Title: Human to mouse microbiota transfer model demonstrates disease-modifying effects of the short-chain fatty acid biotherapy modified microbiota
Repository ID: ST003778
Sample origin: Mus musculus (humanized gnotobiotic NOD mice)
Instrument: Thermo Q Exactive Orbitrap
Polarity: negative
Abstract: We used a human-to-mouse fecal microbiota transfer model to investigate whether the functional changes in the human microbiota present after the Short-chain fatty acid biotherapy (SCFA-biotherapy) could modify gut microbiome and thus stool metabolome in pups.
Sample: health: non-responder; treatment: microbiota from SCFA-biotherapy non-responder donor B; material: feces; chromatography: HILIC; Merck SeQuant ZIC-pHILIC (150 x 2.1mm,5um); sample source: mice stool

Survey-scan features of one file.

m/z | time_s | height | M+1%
181.0174 | 677 | 3.0e5 | -
367.1491 | 677 | 2.5e5 | -
469.1531 | 677 | 2.4e5 | -
189.0880 | 678 | 8.5e5 | -
153.0191 | 678 | 4.4e5 | -
275.0890 | 678 | 3.6e5 | -
161.0818 | 678 | 3.1e5 | -
156.0778 | 678 | 2.7e5 | -
207.0873 | 678 | 2.7e5 | -
114.9361 | 678 | 2.4e5 | -
253.0928 | 679 | 2.5e6 | -
319.0818 | 679 | 1.8e6 | 14
232.0822 | 679 | 1.1e6 | -
176.0020 | 679 | 7.4e5 | -
449.1289 | 679 | 7.3e5 | -
245.1025 | 679 | 4.3e5 | -
171.0661 | 679 | 4.2e5 | -
315.0705 | 679 | 2.9e5 | -
269.1142 | 680 | 1.3e6 | -
292.1663 | 680 | 7.2e5 | -
300.1207 | 681 | 1.5e6 | 15
365.1345 | 681 | 8.3e5 | -
422.1375 | 681 | 4.6e5 | -
219.0983 | 681 | 2.9e5 | -
371.1448 | 681 | 2.6e5 | -
210.0770 | 682 | 1.3e6 | -
355.1022 | 682 | 7.1e5 | -
150.0557 | 682 | 5.1e5 | -
281.1135 | 682 | 4.9e5 | -
214.0828 | 682 | 4.8e5 | -
255.0872 | 682 | 4.7e5 | -
366.1394 | 682 | 4.1e5 | -
154.0572 | 682 | 3.6e5 | -
355.1499 | 682 | 3.4e5 | -
280.0936 | 682 | 3.4e5 | -
385.0806 | 682 | 2.8e5 | -
259.1178 | 682 | 2.8e5 | -
430.0976 | 682 | 2.7e5 | -
259.1660 | 682 | 7.9e5 | -
273.0813 | 682 | 5.1e5 | -
294.0598 | 682 | 3.3e5 | -
413.1557 | 682 | 3.3e5 | -
359.2292 | 682 | 3.1e5 | -
321.1018 | 682 | 2.7e5 | -
282.0288 | 683 | 9.3e5 | -
399.1758 | 683 | 5.0e5 | -
228.0512 | 683 | 3.4e5 | -
357.2250 | 683 | 3.4e5 | -
162.0488 | 683 | 2.8e5 | -
177.0280 | 683 | 2.4e5 | -
262.0718 | 684 | 9.5e5 | -
111.0198 | 684 | 8.1e5 | -
219.0872 | 684 | 4.6e5 | -
349.1145 | 684 | 4.3e5 | -
168.0664 | 684 | 4.0e5 | -
510.1808 | 684 | 2.5e5 | -
171.0521 | 685 | 1.8e6 | -
347.0959 | 685 | 3.0e5 | -
273.0969 | 685 | 2.7e5 | -
234.0980 | 685 | 2.6e5 | -
184.0726 | 686 | 5.4e5 | -
128.0464 | 686 | 5.3e5 | -
408.1154 | 687 | 1.6e6 | 27
193.0342 | 687 | 5.7e5 | -
275.1250 | 687 | 3.2e5 | -
250.0719 | 688 | 3.1e5 | -
191.0558 | 689 | 1.5e6 | -
278.1241 | 689 | 1.1e6 | -
329.2190 | 689 | 7.2e5 | -
185.0930 | 689 | 6.6e5 | -
273.1337 | 689 | 5.4e5 | -
236.0233 | 689 | 4.3e5 | -
325.1526 | 689 | 4.2e5 | -
349.0904 | 689 | 3.2e5 | -
359.0969 | 689 | 3.0e5 | -
188.0927 | 689 | 2.8e5 | -
309.0283 | 689 | 2.8e5 | -
395.0970 | 689 | 2.5e5 | -
284.0618 | 689 | 2.5e5 | -
239.0922 | 690 | 2.6e6 | -
209.0123 | 690 | 1.3e6 | -
266.0893 | 690 | 9.0e5 | -
204.0510 | 690 | 4.6e5 | -
187.0247 | 690 | 4.2e5 | -
402.1397 | 690 | 3.1e5 | -
514.3241 | 691 | 1.5e6 | -
172.0615 | 691 | 1.2e6 | -
292.0494 | 691 | 9.9e5 | -
389.1725 | 691 | 8.8e5 | 28
204.0872 | 691 | 7.9e5 | -
239.0672 | 691 | 3.9e5 | -
284.1253 | 691 | 2.8e5 | -
272.1131 | 691 | 2.5e5 | -
175.0610 | 692 | 2.1e6 | 10
199.0247 | 692 | 7.8e5 | -
258.1093 | 692 | 5.7e5 | -
740.4923 | 692 | 3.8e5 | -
387.1089 | 692 | 3.8e5 | -
353.0844 | 692 | 3.7e5 | -
213.0878 | 692 | 3.0e5 | -
313.1046 | 692 | 7.4e5 | -
143.0348 | 692 | 6.7e5 | -
227.0670 | 692 | 2.7e5 | -
150.0421 | 693 | 5.0e5 | -
515.3268 | 693 | 5.0e5 | -
276.0488 | 693 | 3.8e5 | -
169.0177 | 693 | 3.4e5 | -
333.1125 | 693 | 3.1e5 | -
316.0872 | 693 | 2.5e5 | -
203.0826 | 694 | 2.5e6 | -
124.9913 | 694 | 2.3e6 | -
171.0410 | 694 | 1.4e6 | -
184.0977 | 694 | 5.2e5 | -
225.0642 | 694 | 4.3e5 | -
386.0923 | 694 | 3.3e5 | -
431.1658 | 694 | 2.7e5 | -
238.0829 | 694 | 2.7e5 | -
235.0719 | 694 | 2.6e5 | -
197.0454 | 695 | 1.1e6 | -
170.0457 | 695 | 3.7e5 | -
223.0718 | 695 | 3.1e5 | -
238.0951 | 695 | 2.8e5 | -
344.1653 | 695 | 2.5e5 | -
216.1133 | 696 | 2.2e6 | -
283.0786 | 696 | 7.3e5 | -
361.1256 | 696 | 3.5e5 | -
249.1091 | 696 | 3.0e5 | -
158.0821 | 696 | 2.8e5 | -
215.1098 | 696 | 2.6e5 | -
128.0350 | 697 | 2.4e6 | 8
288.1087 | 697 | 1.5e6 | -
259.1298 | 697 | 1.4e6 | -
312.0700 | 697 | 1.2e6 | -
256.1665 | 697 | 6.8e5 | -
343.1625 | 698 | 1.3e6 | -
187.1086 | 698 | 9.7e5 | -
175.0246 | 698 | 5.3e5 | -
198.0880 | 698 | 3.7e5 | -
223.0279 | 698 | 3.1e5 | -
268.0943 | 698 | 2.9e5 | -
282.0972 | 698 | 2.8e5 | -
325.0917 | 698 | 2.4e5 | -
378.1403 | 699 | 4.0e5 | -
511.1775 | 699 | 3.6e5 | -
202.1194 | 699 | 3.3e5 | -
193.0715 | 700 | 1.3e6 | -
385.1097 | 700 | 3.4e5 | -
256.0940 | 700 | 3.1e5 | -
147.0298 | 701 | 1.2e6 | -
310.0946 | 701 | 9.5e5 | -
321.0611 | 701 | 5.0e5 | -
121.0293 | 701 | 3.7e5 | -
251.0559 | 701 | 2.8e5 | -
256.0589 | 701 | 2.6e5 | -
116.0352 | 701 | 2.4e5 | -
129.0192 | 702 | 8.3e5 | -
183.0489 | 702 | 7.6e5 | -
167.0348 | 702 | 4.4e5 | -
369.1656 | 702 | 4.1e5 | -
311.0992 | 702 | 3.9e5 | -
355.2344 | 702 | 3.3e5 | -
412.1851 | 702 | 3.1e5 | -
330.1181 | 702 | 3.0e5 | -
272.0897 | 703 | 5.2e5 | -
173.0451 | 703 | 3.6e5 | -
190.0120 | 703 | 2.5e5 | -
414.1388 | 703 | 6.6e5 | -
211.0280 | 704 | 1.3e6 | -
133.0505 | 704 | 1.2e6 | -
204.0295 | 704 | 1.2e6 | -
269.0783 | 704 | 6.1e5 | -
379.1493 | 704 | 2.7e5 | -
211.0721 | 705 | 4.1e5 | -
296.1231 | 705 | 3.2e5 | -
267.0720 | 706 | 2.6e6 | -
318.0827 | 706 | 2.4e6 | -
432.1499 | 706 | 6.7e5 | -
298.0914 | 706 | 3.7e5 | -
216.0508 | 706 | 3.3e5 | -
350.1085 | 706 | 3.1e5 | -
181.0609 | 706 | 3.1e5 | -
320.0779 | 706 | 2.8e5 | -
153.0391 | 707 | 2.8e6 | 16
322.1154 | 707 | 1.2e6 | -
257.1254 | 707 | 4.1e5 | -
416.2138 | 707 | 3.9e5 | -
339.1920 | 707 | 3.9e5 | -
347.1456 | 707 | 3.7e5 | -
289.0559 | 707 | 2.9e5 | -
236.0557 | 707 | 2.5e5 | -
225.0990 | 708 | 1.7e6 | -
217.0357 | 708 | 5.6e5 | -
344.0802 | 708 | 3.2e5 | -
130.0983 | 708 | 2.7e5 | -
242.0779 | 709 | 2.2e6 | -
151.0259 | 709 | 6.2e5 | -
453.1501 | 710 | 5.4e5 | -
372.1283 | 710 | 4.7e5 | -
293.0878 | 711 | 9.2e5 | -
164.0351 | 711 | 3.8e5 | -
87.0086 | 711 | 3.4e5 | -
515.1978 | 711 | 3.4e5 | -
339.1183 | 711 | 3.2e5 | -
613.2074 | 711 | 3.2e5 | -
178.0719 | 711 | 2.9e5 | -
248.0588 | 711 | 2.5e5 | -
332.1461 | 711 | 2.4e5 | -
286.1883 | 712 | 1.4e6 | -
329.1466 | 712 | 5.2e5 | -
290.1220 | 712 | 5.2e5 | -
349.1614 | 712 | 4.6e5 | -
277.0385 | 712 | 3.6e5 | -
358.0915 | 712 | 3.1e5 | -
189.0403 | 712 | 3.1e5 | -
203.0923 | 713 | 1.0e6 | -
174.0406 | 713 | 4.3e5 | -
317.1347 | 713 | 3.6e5 | -
360.1285 | 713 | 3.4e5 | -
211.0611 | 713 | 3.0e5 | -
455.1661 | 713 | 2.9e5 | -
165.0555 | 713 | 2.6e5 | -
287.0953 | 713 | 2.6e5 | -
444.2455 | 713 | 2.6e5 | -
258.1820 | 714 | 1.8e6 | 16
319.1149 | 714 | 8.5e5 | -
347.1108 | 714 | 6.1e5 | -
237.0404 | 714 | 3.0e5 | -
339.0626 | 714 | 3.0e5 | -
328.1394 | 714 | 3.0e5 | -
340.1023 | 714 | 2.6e5 | -
281.0663 | 714 | 2.5e5 | -
227.0552 | 715 | 7.2e5 | -
345.1088 | 715 | 3.6e5 | -
368.0982 | 715 | 3.4e5 | -
150.0171 | 715 | 3.1e5 | -
311.0761 | 715 | 3.0e5 | -
323.0840 | 715 | 2.8e5 | -
246.0613 | 715 | 2.5e5 | -
317.0810 | 716 | 2.7e6 | -
251.0771 | 716 | 2.6e6 | -
220.0394 | 716 | 1.3e6 | -
425.1674 | 716 | 1.0e6 | -
581.1818 | 716 | 3.6e5 | -
346.1616 | 716 | 3.2e5 | -
294.0980 | 716 | 3.0e5 | -
384.1297 | 716 | 2.9e5 | -
316.1513 | 716 | 2.7e5 | -
146.0821 | 716 | 2.6e5 | -
209.0663 | 717 | 1.6e6 | -
234.0380 | 717 | 8.9e5 | -
374.0701 | 717 | 4.2e5 | -
614.1938 | 717 | 3.7e5 | -
299.1246 | 717 | 3.3e5 | -
279.0718 | 717 | 3.2e5 | -
375.1406 | 717 | 2.7e5 | -
135.0450 | 717 | 2.6e5 | -
119.0498 | 717 | 2.6e5 | -
577.1879 | 717 | 2.6e5 | -
250.0389 | 718 | 6.5e5 | -
238.0579 | 718 | 6.4e5 | -
279.0889 | 718 | 4.7e5 | -
396.1293 | 718 | 4.2e5 | -
415.1735 | 718 | 4.1e5 | -
256.1187 | 718 | 4.0e5 | -
345.1297 | 718 | 3.6e5 | -
158.0369 | 718 | 3.5e5 | -
440.1391 | 718 | 2.4e5 | -
243.0253 | 719 | 4.9e5 | -
309.1004 | 719 | 2.7e5 | -
304.0413 | 719 | 2.5e5 | -
334.0520 | 719 | 2.5e5 | -
203.0323 | 720 | 2.7e6 | -
290.0609 | 720 | 3.7e5 | -
144.0301 | 720 | 2.6e5 | -
222.0401 | 721 | 2.0e6 | -
271.0934 | 721 | 7.5e5 | -
178.0507 | 721 | 7.5e5 | -
176.0351 | 721 | 6.1e5 | -
232.0284 | 721 | 5.6e5 | -
159.0297 | 721 | 3.8e5 | -
341.0541 | 721 | 2.7e5 | -
355.1499 | 721 | 2.6e5 | -
108.0453 | 722 | 4.6e5 | -
297.1452 | 722 | 4.0e5 | -
415.1818 | 722 | 3.8e5 | -
298.1049 | 722 | 3.1e5 | -
296.0769 | 722 | 2.7e5 | -
183.0555 | 722 | 2.6e5 | -
173.0817 | 723 | 2.4e6 | 13
243.1235 | 723 | 1.1e6 | -
237.0612 | 723 | 1.0e6 | -
181.0595 | 723 | 7.7e5 | -
138.0559 | 723 | 5.0e5 | -
140.0351 | 723 | 2.9e5 | -
283.0390 | 723 | 2.8e6 | -
213.0767 | 723 | 4.3e5 | -
160.0402 | 723 | 3.4e5 | -
113.0355 | 723 | 3.4e5 | -
486.1836 | 723 | 2.9e5 | -
351.0385 | 723 | 2.9e5 | -
187.0609 | 724 | 9.2e5 | -
345.2138 | 724 | 4.0e5 | -
179.0722 | 724 | 3.8e5 | -
233.0277 | 724 | 3.6e5 | -
207.0390 | 724 | 3.1e5 | -
400.1468 | 724 | 3.0e5 | -
199.0611 | 724 | 2.8e5 | -
326.0875 | 724 | 2.6e5 | -
272.9213 | 724 | 2.5e5 | -
316.1157 | 725 | 8.0e5 | -
150.0555 | 725 | 5.3e5 | -
289.1049 | 725 | 4.7e5 | -
162.0771 | 725 | 3.2e5 | -
244.0459 | 726 | 2.0e6 | -
123.9019 | 726 | 1.2e6 | -
302.0881 | 726 | 8.0e5 | -
329.1096 | 726 | 3.8e5 | -
305.0209 | 726 | 3.3e5 | -
503.1599 | 726 | 2.9e5 | -
161.0090 | 726 | 2.7e5 | -
168.0663 | 726 | 2.6e5 | -
136.0402 | 726 | 2.6e5 | -
247.0457 | 726 | 2.5e5 | -
119.0348 | 727 | 1.3e6 | -
149.0255 | 727 | 7.8e5 | -
185.0567 | 727 | 6.9e5 | -
334.1137 | 727 | 4.2e5 | -
205.0538 | 727 | 3.6e5 | -
277.1164 | 728 | 6.6e5 | -
162.0308 | 728 | 4.7e5 | -
267.0888 | 728 | 2.9e5 | -
356.0979 | 728 | 2.8e5 | -
523.1936 | 728 | 2.7e5 | -
234.0613 | 728 | 2.7e5 | -
203.0671 | 729 | 1.5e6 | -
276.1085 | 729 | 1.3e6 | -
171.0273 | 729 | 1.3e6 | -
347.0962 | 729 | 7.8e5 | -
149.0291 | 729 | 4.7e5 | -
344.1933 | 729 | 2.8e5 | -
291.1070 | 729 | 2.8e5 | -
403.1450 | 729 | 2.6e5 | -
231.0873 | 730 | 1.6e6 | -
131.0347 | 730 | 7.9e5 | -
252.0494 | 730 | 4.5e5 | -
285.1454 | 730 | 3.3e5 | -
209.0234 | 730 | 2.7e5 | -
206.0666 | 730 | 2.6e5 | -
372.0253 | 731 | 1.2e6 | -
240.0987 | 731 | 8.3e5 | -
299.0990 | 731 | 5.5e5 | -
370.1336 | 731 | 3.5e5 | -
211.0195 | 731 | 3.4e5 | -
302.1233 | 731 | 3.3e5 | -
436.1452 | 731 | 2.8e5 | -
337.0950 | 732 | 6.0e5 | -
259.1179 | 732 | 2.8e5 | -
128.0716 | 733 | 1.5e6 | -
239.1032 | 733 | 6.9e5 | -
218.9942 | 733 | 4.7e5 | -
198.0769 | 733 | 3.9e5 | -
434.1299 | 733 | 3.1e5 | -
309.0820 | 733 | 2.6e5 | -
269.1255 | 733 | 2.5e5 | -
409.0416 | 733 | 1.7e6 | 15
134.0471 | 733 | 3.5e5 | -
395.1191 | 733 | 3.3e5 | -
360.1285 | 733 | 2.8e5 | -
237.0400 | 733 | 2.6e5 | -
179.0350 | 734 | 9.1e5 | -
302.0455 | 734 | 6.3e5 | -
149.0681 | 734 | 6.0e5 | -
222.0980 | 734 | 5.3e5 | -
284.1255 | 734 | 4.4e5 | -
473.1500 | 734 | 3.7e5 | -
124.0014 | 734 | 2.7e5 | -
246.1092 | 734 | 2.5e5 | -
149.0578 | 735 | 5.9e5 | -
244.0935 | 735 | 4.9e5 | -
386.2401 | 735 | 4.7e5 | -
268.0128 | 735 | 3.6e5 | -
261.0973 | 735 | 3.4e5 | -
378.1399 | 735 | 3.1e5 | -
171.0409 | 735 | 3.1e5 | -
350.1086 | 735 | 2.9e5 | -
338.0484 | 735 | 2.8e5 | -
394.1351 | 735 | 2.8e5 | -
258.0977 | 736 | 1.3e6 | -
295.0873 | 736 | 9.8e5 | -
240.0873 | 736 | 8.7e5 | -
145.0617 | 736 | 3.8e5 | -
284.1126 | 736 | 2.6e5 | -
333.1454 | 737 | 1.3e6 | 16
316.0658 | 737 | 1.3e6 | -
358.1494 | 737 | 4.2e5 | -
569.1131 | 737 | 3.9e5 | -
365.0326 | 737 | 3.9e5 | -
259.0712 | 737 | 3.3e5 | -
401.1663 | 737 | 3.2e5 | -
353.1465 | 737 | 3.2e5 | -
